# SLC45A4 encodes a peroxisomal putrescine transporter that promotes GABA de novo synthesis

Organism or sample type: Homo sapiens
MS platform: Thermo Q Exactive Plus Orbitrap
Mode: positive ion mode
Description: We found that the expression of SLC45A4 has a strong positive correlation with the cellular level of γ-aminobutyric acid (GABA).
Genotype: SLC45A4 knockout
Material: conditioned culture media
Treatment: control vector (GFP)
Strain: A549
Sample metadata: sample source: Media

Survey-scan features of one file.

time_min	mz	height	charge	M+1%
6.14	818.970	2.1e5	-	-
6.14	809.440	2.1e5	-	-
6.15	90.977	3.2e6	-	-
6.15	188.999	1.8e6	-	-
6.15	539.470	7.9e5	-	-
6.15	472.997	6.2e5	-	-
6.15	360.947	5.0e5	-	-
6.15	578.960	4.9e5	-	-
6.15	772.997	4.3e5	-	-
6.15	527.976	4.2e5	2	33
6.15	654.966	4.0e5	-	-
6.15	502.971	2.6e5	-	-
6.16	212.972	6.7e5	-	-
6.16	240.967	4.2e5	-	-
6.16	878.961	3.6e5	2	69
6.16	583.998	3.2e5	-	-
6.16	336.986	4.4e6	-	-
6.16	500.992	2.6e6	1	14
6.16	673.953	1.3e6	-	-
6.16	165.013	1.2e6	-	-
6.16	562.930	1.1e6	-	-
6.16	644.932	1.0e6	-	-
6.16	948.983	1.0e6	1	29
6.16	606.956	6.5e5	1	14
6.16	524.953	6.1e5	-	-
6.16	837.959	5.6e5	-	-
6.16	519.981	5.4e5	2	52
6.16	613.964	4.2e5	-	-
6.16	362.957	4.1e5	-	-
6.16	674.455	4.0e5	-	-
6.16	638.011	3.8e5	2	43
6.16	829.003	3.6e5	-	-
6.16	736.968	3.1e5	2	47
6.16	592.939	2.5e5	-	-
6.16	448.978	2.4e5	-	-
6.16	713.006	2.4e5	-	-
6.16	765.988	2.3e5	-	-
6.16	750.896	2.1e5	-	-
6.17	186.995	2.1e8	-	-
6.17	268.998	2.1e8	1	7
6.17	351.001	8.8e7	1	9
6.17	433.004	5.6e7	1	11
6.17	515.008	3.3e7	1	13
6.17	146.019	1.8e7	1	5
6.17	597.010	1.8e7	-	-
6.17	374.962	1.2e7	-	-
6.17	538.969	1.0e7	1	11
6.17	679.013	1.0e7	-	-
6.17	620.971	7.2e6	1	13
6.17	456.965	6.4e6	-	-
6.17	702.974	5.4e6	-	-
6.17	761.016	4.8e6	1	22
6.17	516.987	4.6e6	-	-
6.17	526.988	4.3e6	1	7
6.17	567.990	4.0e6	1	7
6.17	784.977	3.8e6	1	18
6.17	418.989	3.6e6	-	-
6.17	608.991	2.3e6	1	11
6.17	579.970	2.2e6	-	-
6.17	497.967	2.1e6	-	-
6.17	866.980	2.0e6	-	-
6.17	664.998	1.3e6	-	-
6.17	228.022	1.3e6	-	-
6.17	622.951	1.3e6	-	-
6.17	925.022	1.2e6	1	29
6.17	690.994	1.2e6	1	16
6.17	598.989	1.1e6	1	16
6.17	704.953	1.0e6	-	-
6.17	550.949	1.0e6	-	-
6.17	714.955	1.0e6	1	19
6.17	485.987	8.5e5	-	-
6.17	747.000	6.7e5	1	23
6.17	599.015	6.6e5	-	-
6.17	621.473	6.3e5	-	-
6.17	825.979	6.0e5	-	-
6.17	560.982	5.7e5	2	35
6.17	650.494	5.7e5	2	53
6.17	688.959	5.1e5	-	-
6.17	572.963	5.0e5	-	-
6.17	685.934	5.0e5	-	-
6.17	662.474	5.0e5	2	53
6.17	568.978	4.2e5	-	-
6.17	868.957	4.0e5	-	-
6.17	681.018	3.9e5	-	-
6.17	510.449	3.8e5	-	-
6.17	600.970	3.8e5	-	-
6.17	785.479	3.7e5	-	-
6.17	531.961	3.7e5	-	-
6.17	376.967	3.1e5	-	-
6.17	773.497	3.1e5	-	-
6.17	756.457	2.9e5	2	65
6.17	490.960	2.9e5	-	-
6.17	724.987	2.7e5	2	63
6.17	416.987	2.6e5	-	-
6.17	852.964	2.5e5	-	-
6.17	911.006	2.4e5	-	-
6.17	590.994	2.4e5	-	-
6.17	393.209	2.2e5	-	-
6.17	748.949	2.1e5	-	-
6.17	666.945	2.1e5	-	-
6.17	870.938	2.1e5	1	74
6.17	649.992	1.8e6	1	17
6.17	568.491	1.3e6	-	-
6.17	527.490	1.2e6	-	-
6.17	591.951	1.2e6	-	-
6.17	743.976	1.1e6	-	-
6.17	808.938	9.9e5	-	-
6.17	731.995	7.9e5	-	-
6.17	609.492	7.4e5	-	-
6.17	390.994	7.3e5	-	-
6.17	796.958	7.1e5	-	-
6.17	496.958	7.0e5	-	-
6.17	580.471	6.4e5	-	-
6.17	601.983	4.9e5	2	52
6.17	703.476	4.7e5	-	-
6.17	890.941	4.6e5	-	-
6.17	919.962	4.2e5	-	-
6.17	770.962	4.1e5	-	-
6.17	334.983	4.0e5	-	-
6.17	680.992	3.6e5	-	-
6.17	907.981	3.5e5	-	-
6.17	508.991	3.5e5	-	-
6.17	683.986	3.4e5	-	-
6.17	849.939	3.1e5	-	-
6.17	521.928	2.9e5	-	-
6.17	854.998	2.4e5	-	-
6.17	271.973	2.2e5	-	-
6.17	543.941	2.1e5	-	-
6.17	228.992	2.1e5	-	-
6.18	254.983	1.4e7	1	7
6.18	786.955	7.4e5	1	19
6.18	498.469	5.5e5	-	-
6.18	592.453	3.7e5	-	-
6.18	820.919	2.6e5	-	-
6.18	215.986	2.3e5	-	-
6.18	707.946	2.1e5	-	-
6.18	104.993	2.4e8	1	2
6.18	292.959	1.8e7	1	6
6.18	187.999	9.4e6	-	-
6.18	172.980	4.2e6	-	-
6.18	598.014	2.7e6	-	-
6.18	843.019	2.4e6	1	20
6.18	270.977	1.9e6	1	9
6.18	582.995	1.8e6	-	-
6.18	680.017	1.7e6	-	-
6.18	661.973	1.4e6	1	18
6.18	434.984	1.1e6	-	-
6.18	632.952	1.0e6	2	40
6.18	703.978	8.4e5	1	20
6.18	691.495	4.7e5	-	-
6.18	867.984	4.7e5	-	-
6.18	813.998	3.5e5	-	-
6.18	931.942	3.2e5	-	-
6.18	695.966	3.0e5	-	-
6.18	867.480	2.5e5	-	-
6.18	779.917	2.5e5	-	-
6.18	838.461	2.4e5	-	-
6.18	666.001	2.4e5	-	-
6.18	436.012	2.3e5	-	-
6.18	727.437	2.3e5	-	-
6.18	777.969	2.2e5	-	-
6.18	806.990	2.1e5	-	-
6.19	726.935	9.4e5	-	-
6.19	755.957	8.8e5	-	-
6.19	278.944	6.4e5	-	-
6.19	426.987	5.3e5	-	-
6.19	603.931	5.2e5	-	-
6.19	442.950	4.7e5	-	-
6.19	129.957	3.6e5	-	-
6.19	732.497	3.1e5	-	-
6.19	642.985	3.1e5	-	-
6.19	720.014	2.9e5	-	-
6.19	646.911	2.7e5	-	-
6.19	763.021	2.6e5	-	-
6.19	826.480	2.5e5	-	-
6.19	768.437	2.3e5	-	-
6.19	551.451	2.6e5	-	-
6.19	461.995	2.3e5	-	-
6.19	486.488	2.2e5	-	-
6.20	744.477	5.3e5	-	-
6.20	83.061	1.4e6	-	-
6.20	715.456	3.8e5	-	-
6.20	272.006	2.1e5	-	-
6.21	294.963	3.3e5	-	-
6.21	128.954	2.7e7	-	-
6.21	226.988	1.8e7	1	5
6.21	398.924	7.6e5	-	-
6.21	972.943	2.5e5	-	-
6.21	510.937	2.2e5	-	-
6.21	623.953	2.1e5	-	-
6.22	468.946	4.1e5	2	35
6.22	379.991	2.6e5	-	-
6.22	697.914	2.2e5	-	-
6.22	540.948	1.4e6	-	-
6.22	738.916	3.4e5	-	-
6.22	706.932	3.2e5	-	-
6.22	498.956	2.6e5	-	-
6.23	509.948	1.1e6	-	-
6.23	480.927	8.6e5	-	-
6.23	144.985	5.3e5	-	-
6.23	520.945	4.2e5	-	-
6.23	624.930	4.2e5	-	-
6.23	542.928	4.1e5	-	-
6.23	444.960	2.5e5	-	-
6.23	750.896	2.4e5	-	-
6.23	728.915	2.2e5	-	-
6.23	533.909	2.1e5	-	-
6.23	458.945	7.9e5	-	-
6.23	364.952	2.1e5	-	-
6.23	604.922	2.1e5	-	-
6.24	186.915	4.1e5	-	-
6.24	349.183	3.0e5	-	-
6.24	104.959	6.5e5	-	-
6.25	140.068	3.2e6	-	-
6.25	332.952	1.4e6	-	-
6.25	378.921	3.2e5	-	-
6.25	289.126	2.2e5	-	-
6.25	686.924	2.1e5	-	-
6.26	250.949	3.2e6	-	-
6.26	376.942	1.4e6	-	-
6.26	107.967	2.3e5	-	-
6.26	316.921	9.3e5	-	-
6.26	460.924	3.5e5	-	-
6.26	187.074	3.0e5	-	-
6.26	522.924	2.3e5	-	-
6.26	269.135	2.2e5	-	-
6.27	294.939	7.7e5	-	-
6.27	299.110	4.2e5	-	-
6.27	272.957	4.2e5	-	-
6.28	262.981	7.7e5	-	-
6.28	337.967	2.1e5	-	-
6.28	210.956	1.7e6	-	-
6.28	329.007	2.5e5	-	-
6.29	261.110	5.4e5	1	18
6.29	280.954	5.3e5	1	8
6.29	317.209	2.4e5	1	29
6.29	239.089	2.3e5	-	-
6.29	173.078	3.2e6	1	7
6.29	217.105	2.2e6	1	10
6.29	337.104	6.3e5	1	19
6.29	245.100	4.4e5	-	-
6.30	201.073	6.5e5	-	-
6.30	247.167	4.5e5	-	-
6.30	139.011	3.5e5	-	-
6.30	273.167	3.0e5	-	-
6.31	215.125	9.2e5	1	10
6.31	171.063	3.3e5	-	-
6.31	215.089	2.9e5	-	-
6.33	234.918	1.2e6	-	-
6.33	168.946	1.1e6	-	-
6.33	222.005	6.8e5	-	-
6.33	274.910	4.5e5	-	-
6.33	203.223	2.6e6	1	10
6.33	296.918	4.7e5	-	-
6.33	318.900	4.4e5	-	-
6.33	619.882	3.5e5	1	18
6.34	152.203	7.6e5	1	6
6.34	380.900	3.1e5	-	-
6.34	180.978	2.6e5	-	-
6.36	129.139	2.8e5	-	-
6.37	146.165	2.9e6	1	8
6.58	176.139	4.1e5	-	-
6.59	132.077	8.7e5	-	-
6.60	133.069	2.2e5	-	-
6.62	86.061	3.5e5	-	-
6.62	132.066	3.9e6	-	-
6.64	90.055	4.1e5	-	-
6.75	162.907	3.3e5	-	-
6.76	151.109	1.1e6	-	-
6.76	139.061	2.3e5	-	-
6.80	571.932	4.4e6	1	20
6.80	554.906	3.6e6	-	-
6.80	537.878	9.2e5	1	18
6.80	569.937	8.3e5	1	19
6.80	552.910	7.0e5	1	17
6.80	578.906	4.6e5	1	24
6.80	162.112	3.9e5	-	-
6.80	588.959	2.7e5	1	21
6.81	200.023	4.5e5	-	-
6.82	140.002	4.9e5	-	-
6.84	75.056	5.1e5	-	-
6.84	222.055	2.5e5	-	-
6.85	114.103	3.0e5	-	-
6.86	214.988	2.7e5	-	-
6.86	194.102	2.6e5	-	-
6.89	181.028	2.2e6	-	-
6.89	165.051	6.5e5	-	-
6.90	129.066	3.7e5	-	-
6.90	241.050	3.4e5	1	10
6.90	199.001	2.8e6	1	7
6.91	175.001	3.6e5	-	-
6.94	194.118	4.3e5	-	-
6.94	187.058	2.5e5	-	-
6.94	573.936	2.1e5	-	-
6.94	555.908	6.8e5	-	-
6.96	102.055	2.8e5	-	-
6.98	383.204	1.7e6	-	-
6.98	120.066	1.4e6	-	-
7.01	384.207	3.1e5	-	-
7.16	90.055	2.8e5	-	-
7.30	365.106	3.2e5	-	-
7.43	166.053	3.3e5	-	-
7.43	131.118	3.2e5	-	-
7.50	359.091	2.2e5	-	-
7.50	171.076	7.7e5	1	9
7.51	147.076	6.6e7	-	-
7.51	130.050	2.3e7	-	-
7.51	169.058	7.4e6	1	6
7.51	185.032	4.9e5	-	-
7.51	151.048	4.0e5	-	-
7.51	101.071	1.6e6	-	-
7.51	191.040	1.4e6	-	-
7.51	148.074	5.1e5	-	-
7.53	149.081	4.6e5	-	-
7.53	152.032	2.8e5	-	-
7.54	84.045	5.3e6	1	5
7.54	131.053	1.3e6	1	12
7.54	148.080	3.8e6	1	2
7.55	419.275	3.4e5	-	-
7.69	106.050	6.5e5	-	-
7.82	133.061	3.1e6	1	5
7.82	177.025	4.4e5	-	-
7.84	155.043	3.1e5	-	-
7.85	87.056	2.4e5	-	-
8.21	181.994	5.1e5	-	-
8.21	337.105	2.3e5	-	-
8.39	124.087	2.2e5	-	-
8.40	225.148	4.1e5	-	-
8.42	297.057	2.1e5	-	-
8.58	146.165	1.2e6	-	-
8.62	128.954	3.7e5	-	-
8.67	152.203	2.9e5	-	-
8.70	203.223	2.7e5	-	-
8.71	162.907	3.2e5	-	-
8.74	157.134	2.0e6	-	-
8.74	176.139	3.6e5	-	-
8.74	257.100	3.0e5	-	-
8.77	148.060	2.0e7	1	6
8.77	156.077	1.5e6	1	7
8.77	154.072	6.7e5	-	-
8.77	102.055	5.9e5	-	-
8.77	130.050	2.6e6	1	5
8.77	84.045	1.4e6	-	-
8.77	208.044	4.6e5	-	-
8.78	192.024	8.8e5	-	-
8.87	114.103	2.3e5	-	-
8.94	134.045	5.0e5	-	-
9.44	111.056	2.7e5	-	-
9.50	147.076	7.9e5	1	5
9.50	164.921	2.7e5	-	-
9.52	89.035	9.2e5	-	-
9.53	277.128	2.6e5	-	-
9.54	262.888	7.2e5	-	-
9.54	360.181	4.3e5	-	-
9.55	183.965	2.8e5	-	-
9.55	257.933	4.2e5	-	-
9.55	332.149	2.7e5	-	-
9.56	137.983	2.1e5	-	-
9.58	378.249	1.5e6	1	20
9.58	142.939	1.3e6	-	-
9.58	361.222	9.7e5	1	20
9.58	343.154	3.5e5	-	-
9.64	276.119	1.1e6	1	7
9.64	130.050	3.1e5	-	-
9.64	231.063	2.1e5	-	-
9.66	117.103	2.3e5	-	-
9.66	129.077	2.2e5	-	-
9.69	112.051	8.8e5	-	-
9.90	383.204	1.3e6	1	22
9.90	162.907	2.3e5	-	-
10.02	261.110	2.2e5	-	-
10.02	365.136	2.1e5	-	-
10.02	337.105	2.1e5	-	-
10.15	241.031	2.6e5	-	-
10.26	181.994	4.2e5	-	-
10.76	180.136	1.5e6	-	-
10.76	225.103	2.1e5	-	-
10.77	203.121	9.3e5	-	-
10.78	182.136	5.0e5	-	-
10.78	419.275	2.9e5	1	23
10.78	181.139	3.4e7	-	-
10.78	175.119	3.4e6	1	7
10.80	74.079	7.1e5	-	-
10.80	134.130	6.8e5	-	-
10.80	117.104	6.5e5	-	-
10.86	130.098	5.4e5	-	-
10.86	127.098	2.6e5	-	-
10.87	135.114	5.9e6	-	-
10.87	132.115	2.7e6	-	-
10.87	134.111	2.1e5	-	-
10.90	151.109	3.8e5	-	-
11.19	121.088	2.9e5	-	-
11.20	138.114	5.6e5	-	-
11.20	139.135	1.6e6	1	6
11.23	122.108	6.9e5	-	-
11.53	147.113	1.6e6	-	-
11.53	130.086	4.6e5	-	-
11.59	102.092	2.5e5	-	-
11.61	84.081	3.2e5	-	-
12.62	202.084	2.4e5	-	-
